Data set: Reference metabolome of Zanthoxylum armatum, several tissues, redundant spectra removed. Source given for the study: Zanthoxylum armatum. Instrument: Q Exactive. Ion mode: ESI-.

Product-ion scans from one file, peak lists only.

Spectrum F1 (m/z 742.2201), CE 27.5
61.9883 100

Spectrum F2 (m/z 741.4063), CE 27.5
59.0138 14
162.0686 100
163.0724 5
177.0921 87
178.0955 5
459.2978 10
697.4155 7

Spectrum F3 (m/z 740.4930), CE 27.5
61.9883 100

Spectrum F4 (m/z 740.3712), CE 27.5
61.9883 100

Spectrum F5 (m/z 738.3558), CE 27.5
61.9883 100

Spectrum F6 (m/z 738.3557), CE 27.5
61.9883 100

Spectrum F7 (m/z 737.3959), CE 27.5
59.0138 5
61.9883 12
83.0503 5
163.1130 4
191.0564 4
209.1182 100
210.1219 7
227.1288 16
253.0928 4

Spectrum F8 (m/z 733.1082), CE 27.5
96.9601 24
98.9559 12
99.9258 20
115.9208 22
116.9286 100
117.9288 6
733.1077 10

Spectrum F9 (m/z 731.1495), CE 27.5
96.9601 100
385.1292 5

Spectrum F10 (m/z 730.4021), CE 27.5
61.9883 100

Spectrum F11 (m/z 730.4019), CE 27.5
61.9883 100

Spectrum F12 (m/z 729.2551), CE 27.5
95.0139 24
109.0296 4
123.0089 100
136.0167 15
151.0401 12
371.1134 7
480.1427 6
729.2554 49

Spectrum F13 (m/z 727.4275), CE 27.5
59.0138 17
171.1026 85
235.0822 5
253.0924 7
277.2170 100
278.2203 11

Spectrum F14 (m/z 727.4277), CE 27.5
59.0138 14
171.1026 100
172.1059 5
253.0925 6
277.2171 53
278.2208 5
407.1917 4

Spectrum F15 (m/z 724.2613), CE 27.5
241.0145 19
242.0219 9
245.0090 14
270.0169 28
271.0247 47
298.0119 12
299.0197 87
562.2084 100
563.2121 18
724.2617 13

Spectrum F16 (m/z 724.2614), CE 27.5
241.0142 36
242.0217 20
245.0089 25
270.0168 58
271.0243 42
298.0119 30
299.0194 100
461.0723 46
562.2081 50
724.2609 55

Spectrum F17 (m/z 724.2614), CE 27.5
241.0143 33
242.0217 18
245.0091 23
270.0170 51
271.0245 49
298.0120 23
299.0197 100
461.0719 17
562.2081 75
724.2611 54

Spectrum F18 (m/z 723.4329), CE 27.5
59.0138 5
61.9883 8
83.0503 4
209.1182 100
210.1215 7
227.1287 11
253.0928 8
277.2170 53
278.2204 7

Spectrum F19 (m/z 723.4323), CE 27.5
59.0138 5
83.0502 5
209.1182 100
210.1216 5
227.1288 11
253.0927 9
277.2171 80
278.2206 8

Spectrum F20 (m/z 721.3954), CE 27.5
97.0295 11
136.0165 8
137.0244 9
151.0398 11
163.0401 11
291.1966 20
309.2069 100
310.2101 11
342.1105 18
411.1811 33

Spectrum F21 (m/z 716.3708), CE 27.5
61.9883 100

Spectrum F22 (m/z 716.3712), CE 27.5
61.9883 100

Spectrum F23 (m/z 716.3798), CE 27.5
136.0166 63
137.0249 43
151.0401 55
163.0401 24
342.1105 47
343.1176 42
344.1218 32
371.1134 49
372.1170 59
411.1810 100

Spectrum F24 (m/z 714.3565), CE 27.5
61.9883 100
372.1169 4

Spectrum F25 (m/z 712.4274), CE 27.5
61.9883 100

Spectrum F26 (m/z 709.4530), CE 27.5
59.0138 100
80.9652 5
152.9958 4
255.2324 5
277.2173 10

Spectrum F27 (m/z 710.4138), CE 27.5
61.9883 100

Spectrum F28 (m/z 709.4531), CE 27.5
59.0138 100
61.9883 9
277.2171 27

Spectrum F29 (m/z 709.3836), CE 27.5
78.9592 13
79.9574 10
80.9652 66
94.9811 15
225.0077 12
277.2180 24
279.2329 100
280.2360 12
281.2484 13
709.3810 79

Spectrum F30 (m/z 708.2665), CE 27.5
241.0142 23
243.0296 12
245.0091 16
270.0168 29
271.0246 44
298.0116 14
299.0196 100
562.2079 86
563.2108 18
708.2655 19

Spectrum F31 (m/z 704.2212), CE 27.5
61.9883 100

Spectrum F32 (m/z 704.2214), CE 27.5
61.9883 100

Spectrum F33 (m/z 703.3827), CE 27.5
59.0137 25
61.9882 100
78.9591 10
93.9697 8
121.0551 7
171.1022 16
245.0453 9
255.2316 11
277.2165 10
703.3932 12

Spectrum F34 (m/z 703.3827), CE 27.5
61.9881 100
78.9588 29
171.1020 50
234.9816 31
255.2321 29
277.2159 46
329.2735 29
437.4811 26

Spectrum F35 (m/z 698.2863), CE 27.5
61.9883 100

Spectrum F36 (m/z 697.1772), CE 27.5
59.0138 100

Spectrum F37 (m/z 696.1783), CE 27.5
61.9883 100
84.0217 5
108.0218 5
121.0296 4
385.1292 69
386.1327 9

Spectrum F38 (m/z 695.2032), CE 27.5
85.0294 5
191.0560 100
192.0594 4
353.0873 21

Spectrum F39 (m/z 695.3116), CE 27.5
59.0138 100
61.9883 14
78.9591 9
695.3111 43

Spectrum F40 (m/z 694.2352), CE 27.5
61.9883 100
371.1133 5
372.1204 5

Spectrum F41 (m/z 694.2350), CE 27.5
61.9883 100
371.1133 5

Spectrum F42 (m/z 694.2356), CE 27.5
61.9883 100

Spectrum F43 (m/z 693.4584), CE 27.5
59.0138 100
277.2172 9

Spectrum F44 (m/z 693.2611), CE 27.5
119.0502 93
120.0536 4
163.0400 100
164.0433 5
191.0562 4
325.0927 17

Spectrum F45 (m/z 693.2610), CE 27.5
119.0502 95
120.0537 5
163.0400 100
164.0434 5
325.0927 17

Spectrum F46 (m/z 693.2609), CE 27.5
119.0503 86
120.0537 4
163.0401 100
164.0435 5
325.0926 17

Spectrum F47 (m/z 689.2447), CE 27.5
151.0036 9
178.9987 5
255.0297 13
271.0246 26
300.0273 53
301.0349 42
447.0929 100
448.0963 11

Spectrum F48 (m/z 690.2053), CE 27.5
61.9883 11
481.1503 5
495.1669 11
551.1937 27
552.1964 8
627.2094 100
628.2119 27

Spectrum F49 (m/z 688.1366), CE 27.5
151.0037 7
243.0297 9
255.0300 24
271.0247 51
272.0296 5
300.0275 100
301.0331 14
625.1410 94
626.1454 16

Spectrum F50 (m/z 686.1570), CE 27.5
61.9883 80
243.0294 9
255.0297 9
271.0246 23
299.0198 24
300.0273 43
314.0431 22
315.0510 56
623.1616 100
624.1646 15

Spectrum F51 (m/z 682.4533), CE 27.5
61.9883 100

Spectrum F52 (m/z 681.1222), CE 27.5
164.9830 7
165.9907 5
227.0351 4
271.0247 7
299.0195 34
314.0432 73
315.0461 6
329.0664 100
330.0698 8

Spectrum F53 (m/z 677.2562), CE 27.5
61.9883 27
93.0346 28
111.0452 5
133.0296 8
137.0245 5
173.0455 100
178.0271 7
440.2075 10
614.2604 29
615.2637 5

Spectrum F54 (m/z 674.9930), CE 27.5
59.0138 56
174.9924 24
201.0255 4
217.0028 100
359.0144 10
374.9921 61
532.9812 17

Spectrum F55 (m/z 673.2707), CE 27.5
59.0138 18
197.1547 16
225.1494 18
243.1599 100
244.1634 6
285.1706 56
286.1734 4

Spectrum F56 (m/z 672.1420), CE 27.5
61.9883 8
151.0038 10
243.0297 7
255.0297 22
271.0247 44
300.0276 87
301.0349 40
447.0936 11
609.1459 100
610.1489 13

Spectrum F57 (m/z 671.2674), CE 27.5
59.0139 6
61.9883 26
78.9588 5
255.2328 6
671.2678 100

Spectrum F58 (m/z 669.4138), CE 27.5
59.0136 19
61.9883 100
173.9715 19
255.2338 23

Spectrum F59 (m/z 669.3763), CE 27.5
61.9883 100

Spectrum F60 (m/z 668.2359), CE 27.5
61.9883 100

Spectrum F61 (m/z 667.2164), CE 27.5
124.0166 7
137.0244 22
138.0324 11
152.0115 18
177.0192 9
178.0270 11
179.0349 13
371.1132 100
372.1205 95
373.1246 9

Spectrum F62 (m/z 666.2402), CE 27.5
61.9883 100

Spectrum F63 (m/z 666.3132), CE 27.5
61.9883 100

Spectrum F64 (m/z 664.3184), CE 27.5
61.9883 100

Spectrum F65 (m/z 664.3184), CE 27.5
61.9883 100

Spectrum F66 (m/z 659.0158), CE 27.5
59.0138 61
174.9924 24
201.0254 16
217.0028 100
359.0145 33
374.9919 49
517.0040 11

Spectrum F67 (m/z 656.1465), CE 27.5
61.9883 21
227.0346 20
229.0500 8
255.0298 34
256.0352 5
284.0324 51
285.0401 63
286.0438 4
593.1506 100
594.1540 16

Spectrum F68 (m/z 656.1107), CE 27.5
61.9877 14
149.0244 4
164.9829 7
287.0194 6
315.0146 37
330.0380 52
331.0410 4
345.0615 100
346.0646 9

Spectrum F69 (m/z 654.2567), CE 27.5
61.9883 100
69.1992 4

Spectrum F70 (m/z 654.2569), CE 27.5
61.9883 100
78.9591 9
152.9964 5
255.2335 5

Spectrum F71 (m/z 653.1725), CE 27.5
85.0295 9
119.0503 6
191.0561 100
243.0296 18
258.0531 29
273.0768 30
353.0875 10
461.1089 19
479.1191 12
653.1717 15

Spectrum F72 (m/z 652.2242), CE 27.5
58.0298 49
164.0717 35
206.0822 100
207.0854 5

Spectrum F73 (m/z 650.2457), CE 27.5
65.0032 10
125.0244 6
136.9880 14
164.9829 61
169.0142 5
197.0090 20
225.0039 34
387.0567 100
388.0603 7
650.2454 26

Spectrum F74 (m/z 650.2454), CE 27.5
65.0032 8
125.0245 5
136.9880 11
164.9829 56
178.9985 5
197.0091 19
225.0040 33
387.0569 100
388.0601 6
650.2452 26

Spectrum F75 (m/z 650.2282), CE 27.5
145.0296 29
154.0332 23
178.0094 53
193.0328 100
218.0822 24
244.0978 96
278.0856 42
322.0753 32
606.2377 52
650.2274 58

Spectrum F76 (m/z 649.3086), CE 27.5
59.0138 5
60.9931 16
88.9881 100
605.1848 5

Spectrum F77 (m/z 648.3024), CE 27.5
61.9883 100

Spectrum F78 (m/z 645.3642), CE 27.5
59.0138 100
61.9883 19
148.0530 17
163.0764 19

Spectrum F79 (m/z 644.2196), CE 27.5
61.9883 100

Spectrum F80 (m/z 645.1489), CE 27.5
78.9591 12
85.0295 7
96.9602 100
96.9693 16

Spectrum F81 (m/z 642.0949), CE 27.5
61.9883 8
110.0009 7
137.9959 5
139.0037 9
165.9906 15
316.0221 56
331.0456 100
332.0490 8
479.2282 5
535.1091 23

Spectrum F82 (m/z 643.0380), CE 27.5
59.0138 97
157.0355 6
174.9925 22
176.9813 7
201.0255 62
217.0029 100
343.0370 19
359.0146 83
360.0164 8
501.0264 9

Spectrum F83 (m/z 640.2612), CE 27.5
58.0298 14
59.0139 5
70.0298 4
147.0453 19
164.0716 54
191.0561 6
206.0822 100
207.0856 5
389.1815 15
449.0872 6

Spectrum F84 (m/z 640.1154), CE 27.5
61.9883 100
88.9880 6
270.0160 5
299.0196 23
313.0349 9
314.0430 64
315.0475 7
329.0664 96
330.0701 7
533.1294 16

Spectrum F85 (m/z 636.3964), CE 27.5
61.9883 100

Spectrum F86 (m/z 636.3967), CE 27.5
61.9883 100

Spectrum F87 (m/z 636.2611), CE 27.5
99.9259 7
116.9286 100

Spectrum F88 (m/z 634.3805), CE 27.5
61.9883 100

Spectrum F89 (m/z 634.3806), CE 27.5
61.9883 100

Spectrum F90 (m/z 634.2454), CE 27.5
99.9259 7
116.9286 100
117.9286 4

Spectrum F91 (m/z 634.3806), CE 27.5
61.9883 100

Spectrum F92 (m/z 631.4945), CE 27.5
277.2172 100
278.2207 8

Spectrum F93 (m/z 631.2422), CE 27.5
99.9258 11
116.9286 100

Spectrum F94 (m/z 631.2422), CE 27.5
99.9258 12
116.9286 100
117.9287 4

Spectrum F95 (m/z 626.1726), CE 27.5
61.9883 100

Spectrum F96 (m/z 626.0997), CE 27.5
61.9883 31
96.9601 11
165.9908 18
166.9990 7
299.0198 14
300.0274 35
314.0434 23
315.0511 97
519.1143 100
520.1186 12

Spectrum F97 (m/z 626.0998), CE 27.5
61.9883 25
243.0295 14
255.0295 13
271.0247 24
299.0195 60
300.0268 18
314.0431 58
315.0504 45
519.1141 100
520.1182 11

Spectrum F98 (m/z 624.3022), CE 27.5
61.9883 100

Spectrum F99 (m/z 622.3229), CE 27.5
61.9883 100

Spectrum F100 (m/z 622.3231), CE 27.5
61.9883 100

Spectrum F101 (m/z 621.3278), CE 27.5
124.0166 41
139.0401 100

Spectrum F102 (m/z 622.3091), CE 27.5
61.9883 100
88.9880 6
559.3132 25

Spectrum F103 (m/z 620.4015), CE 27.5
61.9883 100

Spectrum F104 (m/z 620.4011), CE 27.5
61.9883 100

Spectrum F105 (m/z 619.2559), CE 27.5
416.1647 14
459.1826 100
460.1859 12
473.1985 14
474.2021 6
518.1953 45
519.1996 7
533.2193 93
534.2204 10
619.2558 94

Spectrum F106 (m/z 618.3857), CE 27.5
61.9883 100

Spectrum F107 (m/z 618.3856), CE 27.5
61.9883 100

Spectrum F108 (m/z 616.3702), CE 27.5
61.9883 100

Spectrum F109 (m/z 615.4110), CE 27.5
59.0138 69
61.9883 49
152.9952 6
201.1136 28
209.1182 69
253.2171 100
375.3261 13
419.3152 45
445.3343 6
493.3531 10

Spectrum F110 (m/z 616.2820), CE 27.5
61.9883 100

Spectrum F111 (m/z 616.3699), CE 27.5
61.9883 100
317.1600 10
553.3770 7

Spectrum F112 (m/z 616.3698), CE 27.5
61.9883 100
553.3750 6

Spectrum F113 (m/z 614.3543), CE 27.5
61.9883 100
315.1449 6

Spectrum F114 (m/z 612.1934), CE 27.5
61.9883 100

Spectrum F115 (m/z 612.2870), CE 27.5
61.9883 100

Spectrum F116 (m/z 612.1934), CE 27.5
61.9883 100

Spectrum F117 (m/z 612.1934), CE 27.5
61.9883 100

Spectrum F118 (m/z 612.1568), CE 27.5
59.0138 8
61.9883 100
71.0138 4
204.0427 7
219.0660 7
369.0975 7
549.1614 55
550.1649 6
